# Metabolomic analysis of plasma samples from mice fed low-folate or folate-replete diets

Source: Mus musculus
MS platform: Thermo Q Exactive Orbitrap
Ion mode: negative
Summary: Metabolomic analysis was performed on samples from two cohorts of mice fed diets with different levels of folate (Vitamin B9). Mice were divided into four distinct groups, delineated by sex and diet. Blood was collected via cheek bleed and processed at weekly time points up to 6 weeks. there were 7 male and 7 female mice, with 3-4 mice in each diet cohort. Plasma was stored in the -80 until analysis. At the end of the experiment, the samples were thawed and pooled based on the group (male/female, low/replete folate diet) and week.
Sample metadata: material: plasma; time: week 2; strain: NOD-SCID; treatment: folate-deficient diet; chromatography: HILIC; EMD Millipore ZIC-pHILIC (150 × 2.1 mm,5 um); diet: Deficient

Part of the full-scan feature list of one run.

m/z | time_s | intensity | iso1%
288.997 | 650 | 9.2e4 | -
307.008 | 650 | 5.2e4 | -
135.945 | 650 | 4.7e4 | -
332.891 | 650 | 4.4e4 | -
374.961 | 650 | 3.8e4 | -
352.891 | 650 | 3.6e4 | -
296.870 | 651 | 2.4e5 | -
103.004 | 651 | 2.0e5 | -
298.025 | 651 | 1.9e5 | -
315.881 | 651 | 6.9e4 | -
96.967 | 651 | 6.1e4 | -
316.035 | 651 | 5.4e4 | -
454.814 | 651 | 5.1e4 | -
325.079 | 651 | 4.6e4 | -
394.848 | 652 | 3.6e5 | 15
333.060 | 652 | 2.7e5 | 12
434.865 | 652 | 1.9e5 | -
196.895 | 652 | 1.2e5 | -
335.880 | 652 | 8.9e4 | -
330.880 | 652 | 8.9e4 | -
256.911 | 652 | 6.6e4 | -
336.877 | 652 | 6.5e4 | -
238.900 | 652 | 5.7e4 | -
355.089 | 652 | 5.2e4 | -
438.854 | 652 | 5.1e4 | -
224.024 | 652 | 4.4e4 | -
450.839 | 652 | 4.2e4 | -
410.921 | 652 | 3.9e4 | -
178.885 | 652 | 3.6e4 | -
158.926 | 654 | 4.3e5 | -
193.036 | 654 | 3.7e5 | 8
198.918 | 654 | 3.5e5 | -
259.023 | 654 | 3.0e5 | -
139.007 | 654 | 2.6e5 | -
80.965 | 654 | 2.4e5 | -
436.829 | 654 | 2.1e5 | -
412.871 | 654 | 1.5e5 | -
163.025 | 654 | 1.4e5 | -
532.844 | 654 | 1.1e5 | -
255.913 | 654 | 1.0e5 | -
98.974 | 654 | 9.8e4 | -
196.951 | 654 | 8.2e4 | -
376.837 | 654 | 7.3e4 | -
232.903 | 654 | 7.0e4 | -
390.902 | 654 | 6.2e4 | -
630.822 | 654 | 5.5e4 | -
296.983 | 654 | 5.5e4 | -
674.742 | 654 | 4.3e4 | -
352.862 | 654 | 4.3e4 | -
256.918 | 654 | 4.0e4 | -
96.966 | 654 | 3.6e4 | -
534.805 | 655 | 2.1e5 | -
474.814 | 655 | 2.1e5 | -
454.840 | 655 | 1.9e5 | -
197.013 | 655 | 9.2e4 | -
360.877 | 655 | 8.1e4 | -
357.001 | 655 | 7.2e4 | -
510.861 | 655 | 6.7e4 | -
632.785 | 655 | 6.3e4 | -
610.804 | 655 | 6.1e4 | -
178.941 | 655 | 5.9e4 | -
316.870 | 655 | 4.8e4 | -
428.858 | 655 | 4.6e4 | -
654.766 | 655 | 4.4e4 | -
480.835 | 655 | 4.0e4 | -
432.858 | 655 | 3.8e4 | -
179.057 | 656 | 4.7e5 | 7
412.884 | 656 | 4.0e5 | -
221.061 | 656 | 1.6e5 | 10
504.012 | 656 | 6.3e4 | -
296.896 | 656 | 5.3e4 | -
398.887 | 656 | 4.7e4 | -
576.763 | 656 | 4.0e4 | -
652.759 | 656 | 3.6e4 | -
550.780 | 656 | 3.5e4 | -
308.058 | 657 | 2.4e5 | -
458.854 | 657 | 8.2e4 | -
378.888 | 657 | 7.7e4 | -
237.903 | 657 | 6.4e4 | -
349.097 | 657 | 5.7e4 | -
406.036 | 657 | 5.2e4 | -
574.800 | 657 | 4.2e4 | -
548.815 | 657 | 4.0e4 | -
168.991 | 658 | 1.9e5 | -
254.937 | 658 | 1.8e5 | -
467.093 | 658 | 8.6e4 | -
525.995 | 658 | 5.1e4 | -
238.978 | 660 | 3.8e5 | -
336.888 | 660 | 2.2e5 | -
476.822 | 660 | 7.8e4 | -
394.933 | 660 | 5.2e4 | -
518.821 | 660 | 5.2e4 | -
699.501 | 660 | 3.8e4 | -
133.005 | 660 | 3.5e4 | -
274.026 | 661 | 9.7e4 | -
230.992 | 661 | 6.5e4 | -
230.913 | 661 | 4.9e4 | -
882.568 | 661 | 3.7e4 | -
275.022 | 662 | 3.7e5 | -
71.014 | 662 | 2.6e5 | -
